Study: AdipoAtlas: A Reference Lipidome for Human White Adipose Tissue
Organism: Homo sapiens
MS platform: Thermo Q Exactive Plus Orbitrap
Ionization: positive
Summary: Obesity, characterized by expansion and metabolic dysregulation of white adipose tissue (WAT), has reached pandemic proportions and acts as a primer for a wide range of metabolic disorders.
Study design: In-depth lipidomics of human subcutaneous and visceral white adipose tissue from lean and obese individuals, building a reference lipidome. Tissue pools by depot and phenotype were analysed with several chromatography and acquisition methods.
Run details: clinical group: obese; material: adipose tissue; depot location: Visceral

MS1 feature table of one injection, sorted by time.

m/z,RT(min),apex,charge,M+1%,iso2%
584.357,8.26,2.3e6,-,-,-
370.296,8.26,6.6e5,1,24,-
165.051,8.27,1.9e6,-,-,-
552.402,8.27,2.4e5,1,29,-
189.074,8.27,2.0e5,-,-,-
510.356,8.28,3.8e5,1,28,-
372.311,8.29,1.2e6,-,-,-
233.915,8.29,2.7e5,-,-,-
373.315,8.31,2.5e5,-,-,-
235.913,8.31,2.3e5,-,-,-
158.973,8.32,8.4e5,-,-,-
214.085,8.32,6.1e5,-,-,-
572.372,8.32,4.6e5,1,35,-
588.384,8.32,2.5e5,3,89,-
558.296,8.32,2.1e5,1,34,-
180.979,8.33,1.3e6,-,-,-
540.331,8.33,6.1e5,-,-,-
568.340,8.34,1.7e6,1,32,4
258.110,8.34,1.2e6,1,10,-
184.073,8.34,1.1e6,-,-,-
550.387,8.34,8.8e5,1,23,-
534.296,8.34,7.3e5,1,30,7
280.092,8.34,3.8e5,1,16,-
590.322,8.34,2.9e5,-,-,-
368.280,8.34,2.3e5,-,-,-
594.308,8.34,2.2e5,-,-,-
538.387,8.35,2.0e5,1,25,-
566.322,8.38,2.4e6,1,30,3
562.327,8.38,1.2e6,1,30,8
570.356,8.38,9.3e5,1,32,-
486.255,8.38,6.7e5,-,-,-
582.296,8.38,5.9e5,1,35,-
291.647,8.38,2.7e5,2,22,-
1041.686,8.38,2.1e5,-,-,-
516.307,8.39,2.3e5,-,-,-
170.027,8.40,2.2e5,-,-,-
491.210,8.40,2.0e5,-,-,-
494.325,8.41,1.9e6,1,26,-
529.376,8.41,4.2e5,-,-,-
622.340,8.41,3.4e5,-,-,-
290.668,8.41,2.6e5,2,36,-
1069.718,8.41,2.0e5,-,-,-
162.969,8.42,4.8e5,-,-,-
1074.745,8.42,4.6e5,1,61,-
281.663,8.42,2.3e5,-,-,-
607.875,8.42,2.0e5,-,-,-
522.334,8.42,2.0e5,-,-,-
482.325,8.43,1.2e6,1,25,-
545.860,8.43,3.2e5,-,-,-
180.979,8.44,1.1e6,-,-,-
594.486,8.44,2.8e5,-,-,-
542.337,8.44,2.4e5,1,32,-
548.875,8.44,2.3e5,-,-,-
560.312,8.45,1.0e6,1,29,7
1072.730,8.45,1.0e6,1,59,-
1079.774,8.45,8.7e5,1,62,19
548.372,8.45,8.7e5,-,-,-
550.376,8.45,8.1e5,-,-,-
627.368,8.45,7.7e5,1,32,-
430.265,8.45,4.3e5,1,19,-
620.324,8.45,4.0e5,1,28,-
544.851,8.45,3.9e5,2,41,-
429.171,8.45,3.6e5,-,-,-
1057.792,8.45,3.2e5,1,58,-
540.833,8.45,3.1e5,2,37,-
580.409,8.45,2.7e5,1,31,-
1052.763,8.45,2.4e5,1,41,-
385.207,8.45,2.4e5,-,-,-
423.163,8.45,2.3e5,-,-,-
611.390,8.45,2.2e5,1,33,-
1067.702,8.45,2.1e5,1,67,-
235.012,8.45,2.0e5,-,-,-
645.341,8.45,2.0e5,-,-,-
527.388,8.45,1.9e5,-,-,-
567.356,8.46,2.1e6,1,28,8
407.189,8.46,1.1e6,1,20,-
210.059,8.46,8.6e5,-,-,-
284.177,8.46,7.6e5,2,27,-
228.069,8.46,6.4e5,-,-,-
587.453,8.46,5.7e5,1,36,-
293.182,8.46,4.5e5,2,31,-
280.655,8.46,4.2e5,-,-,-
289.660,8.46,3.2e5,-,-,-
1050.748,8.46,2.7e5,1,73,-
511.389,8.46,2.5e5,-,-,-
1065.687,8.46,2.5e5,1,45,-
592.471,8.46,2.4e5,1,50,-
233.112,8.48,2.2e5,-,-,-
532.338,8.49,2.5e5,-,-,-
510.356,8.49,1.9e6,1,27,5
606.872,8.50,1.5e6,-,-,-
158.154,8.50,7.6e5,-,-,-
344.280,8.50,5.0e5,1,20,-
248.043,8.50,3.0e5,-,-,-
1070.714,8.50,2.2e5,-,-,-
279.647,8.51,4.6e5,2,31,-
584.859,8.52,1.5e6,2,35,-
558.296,8.52,1.0e6,1,28,5
468.309,8.52,5.8e5,1,26,-
496.319,8.52,4.7e5,-,-,-
508.340,8.52,4.5e5,1,27,-
1046.715,8.52,3.9e5,1,60,-
1038.658,8.52,3.4e5,1,71,-
618.308,8.52,2.6e5,1,38,-
515.385,8.52,2.2e5,-,-,-
527.314,8.53,2.2e5,2,72,-
618.069,8.53,2.1e5,-,-,-
1037.655,8.55,5.4e5,-,-,-
612.281,8.55,2.2e5,-,-,-
1013.655,8.55,1.3e6,1,50,18
166.086,8.55,8.2e5,-,-,-
515.314,8.55,7.2e5,2,36,-
276.653,8.55,5.5e5,2,25,-
991.673,8.55,3.8e5,1,36,-
288.160,8.55,2.6e5,-,-,-
297.166,8.55,2.3e5,-,-,-
578.331,8.55,2.0e5,1,40,-
184.073,8.56,5.9e5,-,-,-
554.394,8.56,5.3e5,1,29,-
267.647,8.56,3.8e5,-,-,-
342.264,8.56,2.3e5,-,-,-
594.308,8.57,8.3e5,1,31,-
314.020,8.57,3.4e5,-,-,-
740.399,8.57,2.8e5,-,-,-
603.394,8.57,2.3e5,-,-,-
524.300,8.57,1.9e5,2,56,-
603.300,8.58,2.6e5,-,-,-
528.339,8.58,2.1e5,-,-,-
219.171,8.61,2.6e5,-,-,-
453.257,8.61,2.4e5,2,51,-
170.027,8.61,1.9e5,-,-,-
606.370,8.62,2.4e6,1,24,-
516.307,8.62,1.6e6,1,26,-
532.281,8.62,3.5e5,1,26,-
504.307,8.63,7.3e5,1,31,-
520.281,8.63,2.0e5,-,-,-
180.979,8.65,1.2e6,-,-,-
211.013,8.66,9.3e5,-,-,-
253.037,8.68,3.1e5,-,-,-
282.027,8.68,2.4e5,1,17,-
214.085,8.68,6.1e5,-,-,-
166.087,8.69,1.2e6,-,-,-
211.013,8.69,9.4e5,-,-,-
562.846,8.72,3.5e5,2,44,-
158.973,8.73,7.9e5,-,-,-
189.074,8.73,3.5e5,-,-,-
184.003,8.73,2.0e5,-,-,-
468.309,8.74,2.5e6,1,24,3
165.051,8.74,1.9e6,-,-,-
490.291,8.74,2.0e5,1,26,-
316.249,8.74,8.0e5,1,21,-
166.087,8.76,1.1e6,1,10,-
510.393,8.79,1.0e6,1,25,6
562.344,8.80,6.7e5,-,-,-
170.033,8.81,2.9e5,-,-,-
508.377,8.81,2.0e6,1,27,5
154.059,8.81,6.7e5,1,7,-
530.282,8.86,5.7e5,1,26,-
214.085,8.87,8.8e5,-,-,-
550.352,8.87,2.2e5,-,-,-
211.013,8.89,9.0e5,-,-,-
223.097,8.89,3.0e5,-,-,-
329.317,8.89,2.8e5,1,20,-
474.292,8.90,2.6e5,-,-,-
451.215,8.92,4.2e5,1,24,-
159.970,8.93,1.7e6,-,-,-
158.973,8.93,8.0e5,-,-,-
504.343,8.93,2.2e5,1,26,-
211.013,8.93,9.7e5,-,-,-
165.051,8.98,2.0e6,-,-,-
182.032,8.99,3.9e5,-,-,-
718.550,9.00,1.2e6,1,43,-
310.202,9.00,2.1e5,1,21,-
153.114,9.00,2.7e5,-,-,-
170.027,9.00,2.0e5,-,-,-
628.383,9.04,2.1e6,2,60,-
211.013,9.06,9.2e5,1,6,-
241.202,9.07,2.0e5,-,-,-
288.217,9.08,6.7e5,1,15,-
214.095,9.13,4.6e5,-,-,-
585.360,9.13,2.1e5,-,-,-
158.013,9.13,1.6e6,-,-,-
162.969,9.14,4.5e5,-,-,-
584.357,9.17,7.5e5,-,-,-
233.915,9.17,6.4e5,-,-,-
301.285,9.19,9.7e5,1,22,-
210.059,9.20,8.0e5,-,-,-
151.098,9.22,2.1e5,-,-,-
158.973,9.24,7.7e5,-,-,-
228.069,9.25,4.9e5,-,-,-
584.859,9.25,4.5e5,-,-,-
158.973,9.28,7.6e5,-,-,-
481.783,9.29,2.1e5,2,32,-
286.202,9.30,4.8e5,1,18,8
574.308,9.31,4.9e5,1,32,-
481.281,9.32,3.9e5,-,-,-
572.365,9.32,2.2e5,-,-,-
180.979,9.34,1.1e6,-,-,-
629.386,9.34,5.2e5,-,-,-
490.287,9.35,2.4e6,1,22,4
211.013,9.36,1.0e6,-,-,-
171.149,9.38,5.6e5,-,-,-
193.986,9.41,3.6e5,-,-,-
158.973,9.43,7.0e5,-,-,-
183.062,9.43,3.8e5,-,-,-
176.023,9.49,3.8e5,-,-,-
166.052,9.49,3.2e5,-,-,-
594.378,9.49,2.7e5,-,-,-
439.609,9.49,2.1e5,3,71,-
233.915,9.51,7.1e5,-,-,-
560.309,9.51,2.7e5,1,32,-
210.059,9.52,7.6e5,-,-,-
193.986,9.52,3.5e5,-,-,-
191.139,9.53,2.3e5,-,-,-
606.370,9.54,7.7e5,2,63,-
158.973,9.55,7.4e5,-,-,-
159.031,9.55,3.2e5,-,-,-
211.013,9.56,1.1e6,-,-,-
260.186,9.56,6.4e5,1,17,-
184.003,9.57,2.8e5,-,-,-
165.051,9.58,2.1e6,-,-,-
594.880,9.58,2.0e5,-,-,-
158.973,9.61,7.2e5,-,-,-
651.399,9.66,5.0e5,-,-,-
214.095,9.68,4.0e5,-,-,-
217.089,9.69,4.9e5,-,-,-
650.396,9.70,1.8e6,2,60,-
214.097,9.70,3.8e5,-,-,-
591.347,9.71,2.3e5,-,-,-
210.059,9.72,7.6e5,-,-,-
162.969,9.75,4.3e5,-,-,-
193.986,9.76,4.1e5,-,-,-
534.313,9.78,1.6e6,1,24,5
672.409,9.79,1.3e6,-,-,-
618.334,9.79,4.1e5,1,25,-
167.049,9.80,3.2e5,-,-,-
241.204,9.81,7.0e5,2,33,-
255.227,9.84,1.6e6,1,13,-
454.619,9.85,2.8e5,-,-,-
246.170,9.87,6.1e5,1,14,-
156.079,9.88,2.4e5,-,-,-
454.284,9.90,3.4e5,-,-,-
214.081,9.91,2.0e5,-,-,-
210.059,9.92,7.7e5,-,-,-
628.383,9.96,7.8e5,-,-,-
616.391,9.96,2.5e5,-,-,-
223.097,9.98,2.8e5,-,-,-
628.885,9.99,4.7e5,2,42,-
233.915,10.02,7.8e5,-,-,-
672.911,10.04,9.2e5,2,42,-
180.979,10.08,9.6e5,-,-,-
158.973,10.08,8.0e5,-,-,-
183.062,10.15,3.6e5,-,-,-
153.114,10.17,2.6e5,-,-,-
151.098,10.17,2.0e5,-,-,-
210.059,10.18,7.5e5,-,-,-
578.339,10.20,8.5e5,1,28,6
235.173,10.22,9.1e5,1,13,-
662.360,10.22,2.1e5,1,32,-
158.973,10.23,8.0e5,-,-,-
503.294,10.23,5.1e5,2,49,-
170.027,10.23,2.0e5,-,-,-
468.960,10.24,4.9e5,-,-,-
340.197,10.24,2.0e5,2,49,-
232.155,10.25,5.1e5,-,-,-
638.404,10.26,2.6e5,2,64,-
650.898,10.32,4.9e5,-,-,-
210.059,10.33,8.1e5,-,-,-
158.154,10.36,6.0e5,-,-,-
159.031,10.36,3.3e5,-,-,-
660.417,10.37,2.4e5,-,-,-
165.051,10.38,2.0e6,-,-,-
158.973,10.38,7.9e5,-,-,-
650.396,10.39,7.4e5,1,29,-
694.422,10.41,9.4e5,2,66,-
194.118,10.41,3.6e5,-,-,-
162.969,10.43,3.9e5,-,-,-
469.294,10.44,3.7e5,-,-,-
695.426,10.44,2.9e5,-,-,-
194.118,10.46,4.2e5,-,-,-
158.973,10.57,7.9e5,-,-,-
160.023,10.57,2.5e5,-,-,-
228.069,10.58,5.4e5,-,-,-
183.062,10.58,4.0e5,-,-,-
483.635,10.59,5.9e5,1,14,-
622.365,10.59,4.8e5,1,29,9
483.970,10.61,4.1e5,-,-,-
159.031,10.61,3.6e5,-,-,-
189.074,10.61,2.6e5,-,-,-
223.097,10.63,2.8e5,-,-,-
167.049,10.66,3.7e5,1,8,-
673.413,10.66,2.1e5,-,-,-
183.062,10.66,3.7e5,-,-,-
362.210,10.67,4.6e5,2,36,-
218.139,10.68,1.6e6,1,11,-
158.973,10.68,8.7e5,-,-,-
221.158,10.69,3.4e5,1,10,-
158.013,10.70,1.7e6,-,-,-
199.999,10.76,9.9e5,-,-,-
672.410,10.76,7.1e5,2,62,-
716.937,10.76,4.7e5,-,-,-
167.049,10.76,3.7e5,-,-,-
182.032,10.77,3.8e5,-,-,-
210.059,10.78,8.0e5,-,-,-
158.013,10.79,1.5e6,-,-,-
299.245,10.79,2.8e5,1,19,-
484.304,10.80,2.3e5,-,-,-
716.436,10.81,6.2e5,1,34,-
183.062,10.81,4.0e5,-,-,-
333.941,10.81,3.5e5,-,-,-
159.031,10.83,3.3e5,-,-,-
158.154,10.85,5.3e5,-,-,-
258.170,10.85,3.5e5,-,-,-
223.097,10.85,2.6e5,-,-,-
342.213,10.97,4.2e5,2,30,-
158.154,11.00,5.6e5,-,-,-
229.155,11.01,2.9e5,1,15,-
525.809,11.02,2.7e5,-,-,-
176.023,11.04,3.7e5,-,-,-
384.223,11.05,5.0e5,2,33,-
379.991,11.08,3.0e5,-,-,-
274.975,11.08,2.3e5,-,-,-
211.013,11.09,1.9e6,-,-,-
158.013,11.09,1.6e6,-,-,-
694.423,11.10,5.4e5,2,61,-
469.294,11.10,2.1e5,-,-,-
158.973,11.11,7.8e5,-,-,-
468.960,11.12,3.0e5,-,-,-
498.311,11.13,5.6e5,-,-,-
525.308,11.13,4.9e5,-,-,-
162.969,11.13,4.0e5,-,-,-
613.360,11.13,2.8e5,2,60,-
498.979,11.16,1.9e5,-,-,-
498.645,11.17,4.5e5,-,-,-
397.018,11.17,2.0e5,-,-,-
203.033,11.17,2.2e5,-,-,-
158.973,11.18,8.2e5,-,-,-
738.950,11.19,2.8e5,-,-,-
194.118,11.21,2.2e6,1,11,-
207.142,11.21,5.6e5,1,10,-
237.911,11.22,1.9e5,-,-,-
256.965,11.23,2.9e5,-,-,-
158.973,11.24,8.4e5,-,-,-
738.449,11.25,4.4e5,-,-,-
210.029,11.25,4.4e5,-,-,-
165.051,11.26,2.5e6,1,14,15
199.999,11.26,9.9e5,-,-,-
183.062,11.26,4.0e5,-,-,-
228.069,11.29,4.9e5,-,-,-
210.059,11.30,7.8e5,-,-,-
193.002,11.31,2.8e5,-,-,-
315.964,11.32,3.7e5,-,-,-
176.023,11.33,3.5e5,-,-,-
547.321,11.35,5.1e5,-,-,-
364.226,11.35,4.5e5,2,37,-
483.635,11.40,3.0e5,1,14,-
406.236,11.42,3.6e5,1,12,-
716.436,11.42,3.3e5,-,-,-
235.913,11.43,7.9e5,-,-,-
158.013,11.44,1.5e6,-,-,-
547.822,11.44,2.8e5,-,-,-
161.968,11.45,2.8e5,-,-,-
233.915,11.46,8.7e5,-,-,-
175.976,11.46,3.1e5,-,-,-
527.662,11.47,3.0e5,3,87,-
165.051,11.48,2.3e6,-,-,-
297.991,11.48,4.3e5,1,11,25
513.321,11.48,3.7e5,-,-,-
716.937,11.48,2.6e5,2,61,-
200.023,11.48,2.3e5,-,-,-
635.373,11.48,2.3e5,2,65,-
158.973,11.49,9.0e5,-,-,-
569.334,11.50,3.5e5,1,22,-
166.052,11.51,3.2e5,-,-,-
483.970,11.52,2.3e5,-,-,-
512.986,11.54,4.5e5,-,-,-
218.975,11.54,2.4e5,-,-,-
760.462,11.54,2.3e5,-,-,-
415.242,11.61,2.5e5,-,-,-
214.085,11.65,1.0e6,-,-,-
166.053,11.65,2.0e5,-,-,-
171.149,11.68,5.4e5,-,-,-
158.973,11.75,6.9e5,-,-,-
201.072,11.77,2.6e5,-,-,-
165.114,11.81,5.2e5,-,-,-
158.973,11.83,1.4e6,-,-,-
175.985,11.85,2.4e6,-,-,-
199.039,11.85,2.3e6,-,-,-
183.062,11.85,1.3e6,1,7,-
223.097,11.85,5.0e5,-,-,-
202.014,11.85,3.3e5,-,-,-
259.148,11.85,2.1e5,-,-,-
202.994,11.86,8.2e5,1,8,-
235.013,11.86,4.2e5,-,-,-
160.987,11.86,2.1e5,-,-,-
217.050,11.87,5.5e5,-,-,-
184.003,11.87,3.7e5,-,-,-
156.981,11.87,2.4e5,-,-,-
153.114,11.87,1.4e6,-,-,-
161.968,11.89,4.8e5,-,-,-
